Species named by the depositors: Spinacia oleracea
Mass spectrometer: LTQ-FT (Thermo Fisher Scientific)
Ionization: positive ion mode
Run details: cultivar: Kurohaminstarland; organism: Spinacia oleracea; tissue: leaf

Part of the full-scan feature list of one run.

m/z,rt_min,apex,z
425.271,44.52,9.1e3,-
460.710,44.52,9.1e3,-
862.635,44.52,8.4e3,-
309.998,44.58,1.5e4,-
789.805,44.61,8.7e3,-
552.869,44.61,8.1e3,-
541.614,44.65,1.3e4,-
921.399,44.65,8.8e3,-
1105.670,44.65,8.6e3,-
691.043,44.68,1.4e4,-
552.839,44.68,1.1e4,-
502.584,44.68,8.7e3,-
460.702,44.68,8.0e3,-
350.117,44.71,2.1e4,1
614.291,44.74,1.0e4,-
614.301,44.77,1.2e4,-
691.085,44.77,1.1e4,-
552.858,44.80,1.0e4,-
552.869,44.80,1.0e4,-
1382.100,44.80,7.4e3,-
468.309,44.86,1.8e4,1
614.276,44.86,1.5e4,-
683.423,44.86,7.8e3,1
921.418,44.89,7.6e3,-
236.184,44.93,2.0e4,-
691.064,44.93,1.5e4,-
394.898,44.93,1.1e4,-
425.275,44.93,1.0e4,-
502.595,44.93,9.4e3,-
460.713,44.93,9.3e3,-
368.573,44.93,7.6e3,-
789.774,45.02,1.1e4,-
737.497,45.08,2.2e4,-
759.639,45.08,7.4e3,-
541.282,45.11,2.7e4,-
614.263,45.11,1.3e4,-
789.758,45.11,1.1e4,-
502.581,45.11,9.2e3,-
394.889,45.11,8.8e3,-
460.699,45.11,8.2e3,-
921.379,45.11,7.8e3,-
693.451,45.14,1.7e4,-
236.184,45.17,2.1e4,-
394.894,45.17,1.1e4,-
460.709,45.17,8.8e3,-
502.590,45.20,8.4e3,-
934.649,45.20,8.1e3,-
309.998,45.27,1.6e4,-
236.184,45.33,2.0e4,-
350.117,45.33,2.0e4,1
614.283,45.33,1.3e4,-
502.599,45.33,7.8e3,-
460.715,45.33,7.8e3,-
709.482,45.39,1.1e4,-
835.535,45.39,9.1e3,-
308.001,45.42,1.8e4,-
691.050,45.48,1.2e4,-
789.768,45.48,9.1e3,-
381.036,45.52,8.2e3,-
552.846,45.52,8.0e3,-
715.557,45.55,1.2e4,-
541.616,45.55,7.8e3,-
394.899,45.58,8.0e3,-
425.275,45.58,7.6e3,-
506.325,45.64,1.5e4,1
714.553,45.67,2.4e4,-
502.582,45.73,8.8e3,-
460.702,45.73,8.1e3,-
614.257,45.76,1.2e4,-
552.834,45.76,1.2e4,-
394.883,45.76,7.8e3,-
1105.645,45.76,7.5e3,-
432.384,45.80,7.8e3,1
814.634,45.83,1.0e4,-
691.039,45.89,1.4e4,-
789.755,45.89,1.0e4,-
425.262,45.89,8.5e3,-
378.030,45.89,7.8e3,-
309.998,45.92,1.4e4,-
496.341,45.92,1.2e4,1
394.887,45.92,1.1e4,-
552.837,45.92,9.2e3,-
1382.038,45.92,7.8e3,-
541.282,46.01,2.4e4,-
308.001,46.14,2.0e4,-
601.427,46.14,1.2e4,1
552.861,46.14,1.2e4,-
1105.687,46.14,8.7e3,-
502.603,46.14,8.5e3,-
583.416,46.14,7.6e3,1
309.998,46.17,1.7e4,-
691.072,46.17,1.4e4,-
614.288,46.17,1.3e4,-
789.787,46.17,1.0e4,-
425.278,46.17,9.7e3,-
394.903,46.17,9.5e3,-
460.719,46.17,8.2e3,-
921.420,46.17,7.9e3,-
1382.087,46.20,7.8e3,-
614.273,46.24,1.2e4,-
552.848,46.24,1.1e4,-
425.272,46.27,8.3e3,-
788.619,46.30,7.5e3,1
308.001,46.33,1.8e4,-
614.277,46.33,1.2e4,-
921.401,46.33,8.9e3,-
394.903,46.42,8.7e3,-
541.617,46.45,9.0e3,-
309.998,46.51,1.8e4,-
614.306,46.51,7.4e3,-
322.275,46.58,9.0e3,-
691.082,46.61,1.1e4,-
789.807,46.61,9.3e3,-
614.262,46.73,1.1e4,-
236.184,46.76,2.0e4,-
552.841,46.76,1.1e4,-
691.041,46.80,1.1e4,-
394.887,46.80,7.5e3,-
579.285,46.86,9.5e3,-
660.425,46.86,9.0e3,1
552.852,46.89,1.2e4,-
425.278,46.89,8.8e3,-
460.717,46.89,7.6e3,-
614.276,46.92,1.4e4,-
691.059,46.92,1.3e4,-
394.898,46.92,9.3e3,-
1105.671,46.92,8.7e3,-
425.272,46.92,8.4e3,-
502.593,46.92,8.4e3,-
460.710,46.92,7.5e3,-
425.267,46.98,8.1e3,-
381.036,47.11,8.7e3,-
1382.065,47.11,8.4e3,-
552.850,47.14,1.3e4,-
394.893,47.14,9.8e3,-
836.619,47.14,8.5e3,-
460.706,47.14,8.4e3,-
309.998,47.17,1.8e4,1
617.421,47.20,1.8e4,1
394.916,47.20,8.7e3,-
425.287,47.20,7.9e3,-
635.432,47.23,2.1e4,-
541.283,47.23,1.9e4,-
1105.699,47.23,1.1e4,-
502.605,47.23,9.7e3,-
425.283,47.23,9.5e3,-
601.427,47.26,1.7e4,1
583.416,47.26,1.3e4,1
643.242,47.29,1.0e4,1
394.910,47.29,8.4e3,-
691.056,47.35,1.2e4,-
614.300,47.42,1.3e4,-
691.083,47.42,1.3e4,-
552.870,47.42,1.1e4,-
394.912,47.42,9.3e3,-
425.290,47.42,8.8e3,-
1105.715,47.42,8.6e3,-
502.613,47.42,8.4e3,-
1382.124,47.42,7.5e3,-
738.509,47.45,7.9e3,-
812.417,47.48,7.9e3,-
567.421,47.51,1.1e4,1
614.285,47.58,1.3e4,-
691.070,47.58,1.3e4,-
789.788,47.58,1.1e4,-
552.859,47.58,1.1e4,-
460.718,47.58,9.6e3,-
502.599,47.58,8.4e3,-
425.277,47.58,8.4e3,-
921.412,47.58,8.3e3,-
1382.096,47.58,8.1e3,-
541.282,47.61,1.9e4,-
552.853,47.74,1.1e4,-
353.269,47.74,8.9e3,-
691.056,47.77,1.3e4,-
567.421,47.77,9.6e3,-
394.901,47.77,8.9e3,-
601.427,47.87,1.3e4,-
309.998,47.90,1.7e4,-
568.430,47.90,7.4e3,1
789.772,48.09,8.2e3,-
614.293,48.12,1.1e4,-
552.865,48.12,9.5e3,-
783.575,48.12,9.3e3,-
552.838,48.22,1.0e4,-
394.888,48.22,9.8e3,-
502.583,48.22,8.5e3,-
425.263,48.22,8.4e3,-
691.041,48.25,1.3e4,-
614.261,48.25,1.2e4,-
789.757,48.25,1.1e4,-
308.001,48.31,2.3e4,1
614.272,48.35,1.0e4,-
898.790,48.35,8.5e3,-
789.785,48.38,1.0e4,-
425.277,48.38,8.1e3,-
460.716,48.38,7.4e3,-
614.285,48.41,1.3e4,-
460.416,48.44,1.8e4,1
614.292,48.44,1.3e4,-
691.073,48.44,1.2e4,-
502.605,48.44,8.3e3,-
394.906,48.44,8.2e3,-
614.271,48.54,1.2e4,-
552.845,48.54,1.1e4,-
789.771,48.54,9.6e3,-
502.588,48.54,8.9e3,-
394.893,48.54,8.6e3,-
921.394,48.54,8.0e3,-
425.268,48.54,8.0e3,-
460.706,48.54,7.8e3,-
236.184,48.57,1.8e4,1
691.053,48.57,1.3e4,-
1105.667,48.57,8.4e3,-
614.261,48.70,1.1e4,-
789.756,48.70,8.1e3,-
309.998,48.76,1.8e4,-
691.041,48.76,1.0e4,-
614.281,48.80,1.2e4,-
236.184,48.86,2.0e4,-
394.901,48.86,9.7e3,-
1382.091,48.86,8.3e3,-
502.600,48.86,8.3e3,-
425.279,48.86,7.6e3,-
460.718,48.86,7.6e3,-
691.080,48.89,1.2e4,-
614.300,48.89,1.1e4,-
789.802,48.89,9.0e3,-
552.870,48.89,8.7e3,-
309.998,48.93,1.7e4,-
691.068,48.93,1.3e4,-
614.286,48.93,1.2e4,-
552.859,48.93,1.1e4,-
789.788,48.93,1.1e4,-
350.117,48.99,1.6e4,-
460.703,49.06,9.9e3,-
551.353,49.09,1.2e4,-
691.029,49.09,1.2e4,-
614.250,49.09,1.1e4,-
789.746,49.09,9.7e3,-
1105.626,49.09,8.8e3,-
308.001,49.13,2.0e4,-
716.560,49.16,2.5e4,-
309.998,49.16,2.0e4,-
1428.102,49.23,1.4e4,-
552.837,49.23,1.1e4,-
236.184,49.26,1.8e4,-
1322.831,49.26,1.3e4,-
1167.692,49.26,1.2e4,1
696.543,49.26,1.1e4,1
614.264,49.29,1.3e4,-
789.763,49.29,1.0e4,-
394.889,49.29,9.4e3,-
502.584,49.29,8.4e3,-
921.386,49.29,8.4e3,-
425.264,49.29,8.3e3,-
460.703,49.29,8.2e3,-
1429.105,49.33,1.4e4,1
1105.654,49.33,8.1e3,-
324.290,49.36,1.2e4,1
691.058,49.36,1.1e4,-
1323.835,49.36,9.5e3,1
552.850,49.40,1.1e4,-
921.405,49.40,8.1e3,-
614.286,49.43,1.4e4,-
1167.190,49.43,7.5e3,-
551.353,49.47,8.8e3,2
541.282,49.50,1.4e4,-
552.834,49.50,1.2e4,-
394.882,49.50,1.1e4,-
425.257,49.50,8.2e3,-
308.001,49.54,2.0e4,-
350.117,49.54,1.5e4,-
614.266,49.57,1.1e4,-
1066.238,49.60,1.2e4,3
552.852,49.67,1.1e4,-
617.421,49.67,9.7e3,1
394.903,49.71,1.1e4,-
502.602,49.71,9.5e3,-
425.278,49.71,8.7e3,-
615.406,49.74,2.8e4,1
691.074,49.74,1.5e4,-
614.277,49.74,1.3e4,-
552.861,49.74,1.2e4,-
789.796,49.74,1.1e4,-
463.131,49.74,1.1e4,-
460.720,49.74,9.1e3,-
311.995,49.74,7.8e3,-
541.282,49.77,1.6e4,-
394.908,49.77,9.9e3,-
425.285,49.77,9.7e3,-
368.582,49.77,7.6e3,-
599.411,49.81,2.5e4,1
463.398,49.81,1.6e4,-
552.875,49.84,8.0e3,-
921.430,49.84,7.8e3,-
789.805,49.88,7.6e3,-
236.184,49.91,2.0e4,-
691.077,49.91,9.2e3,-
740.525,49.94,1.2e4,-
1218.781,49.94,8.9e3,-
394.887,49.98,9.0e3,-
236.184,50.04,1.9e4,-
789.762,50.04,9.7e3,-
552.840,50.04,9.4e3,-
338.342,50.14,2.7e4,1
236.184,50.21,1.8e4,-
583.416,50.21,1.2e4,1
1268.219,50.21,9.3e3,-
551.426,50.24,1.3e4,-
691.070,50.24,9.7e3,-
789.789,50.24,8.2e3,-
1200.769,50.27,9.4e3,-
541.282,50.31,1.0e4,-
716.524,50.31,8.6e3,1
552.834,50.34,9.7e3,-
915.606,50.34,9.7e3,1
236.184,50.44,2.1e4,-
753.553,50.44,1.7e4,1
614.274,50.44,1.4e4,-
552.848,50.44,1.1e4,-
502.589,50.44,9.0e3,-
1268.720,50.44,7.9e3,-
311.995,50.44,7.7e3,-
591.500,50.47,2.5e4,1
937.589,50.47,1.0e4,1
614.294,50.47,9.6e3,-
1105.667,50.50,1.8e4,-
691.049,50.50,1.4e4,-
881.763,50.50,1.1e4,1
921.394,50.50,7.7e3,-
619.438,50.54,2.0e4,1
1083.690,50.54,2.0e4,1
872.773,50.54,1.5e4,1
350.117,50.54,1.2e4,-
1121.646,50.54,1.1e4,1
394.893,50.54,1.1e4,-
425.269,50.54,8.9e3,-
1382.063,50.54,8.0e3,-
601.427,50.57,7.7e3,-
381.036,50.60,8.6e3,-
541.282,50.64,1.1e4,-
338.342,50.64,9.0e3,-
1201.771,50.67,7.9e3,-
614.264,50.73,1.4e4,-
552.837,50.73,1.1e4,-
502.582,50.73,8.8e3,-
1134.749,50.73,8.7e3,-
1100.715,50.73,8.5e3,-
921.381,50.73,8.2e3,-
691.028,50.80,1.3e4,-
614.250,50.80,1.2e4,-
552.827,50.80,1.1e4,-
394.878,50.80,8.1e3,-
460.691,50.80,7.7e3,-
502.567,50.80,7.6e3,-
541.282,50.83,1.1e4,-
308.001,50.87,2.4e4,-
789.780,50.93,9.3e3,-
394.896,50.93,7.5e3,-
691.070,50.96,9.7e3,-
311.995,50.96,8.4e3,-
1105.645,51.00,7.5e3,-
789.757,51.03,9.2e3,-
309.998,51.06,2.5e4,-
601.427,51.06,1.2e4,1
617.422,51.10,9.3e3,-
618.430,51.10,7.7e3,-
614.271,51.13,1.3e4,-
552.846,51.13,1.1e4,-
394.892,51.13,9.2e3,-
617.515,51.19,1.0e4,1
691.038,51.19,1.0e4,-
958.650,51.23,1.2e4,-
691.007,51.26,8.3e3,-
691.059,51.39,1.3e4,-
614.277,51.39,1.2e4,-
425.272,51.39,8.3e3,-
1105.661,51.43,1.2e4,-
308.001,51.50,2.8e4,-
601.427,51.50,1.3e4,1
619.437,51.50,9.9e3,-
460.712,51.50,9.0e3,-
381.036,51.50,7.9e3,-
541.282,51.53,1.1e4,-
236.184,51.56,2.3e4,-
614.291,51.56,1.2e4,-
796.596,51.56,1.1e4,-
617.421,51.56,8.5e3,1
394.904,51.56,8.4e3,-
502.603,51.56,7.9e3,-
1382.104,51.56,7.9e3,-
425.282,51.56,7.7e3,-
921.422,51.56,7.4e3,-
552.853,51.59,1.1e4,-
691.083,51.59,9.0e3,-
502.594,51.59,8.9e3,-
311.995,51.63,8.4e3,-
309.998,51.66,2.8e4,-
1490.039,51.66,1.2e4,-
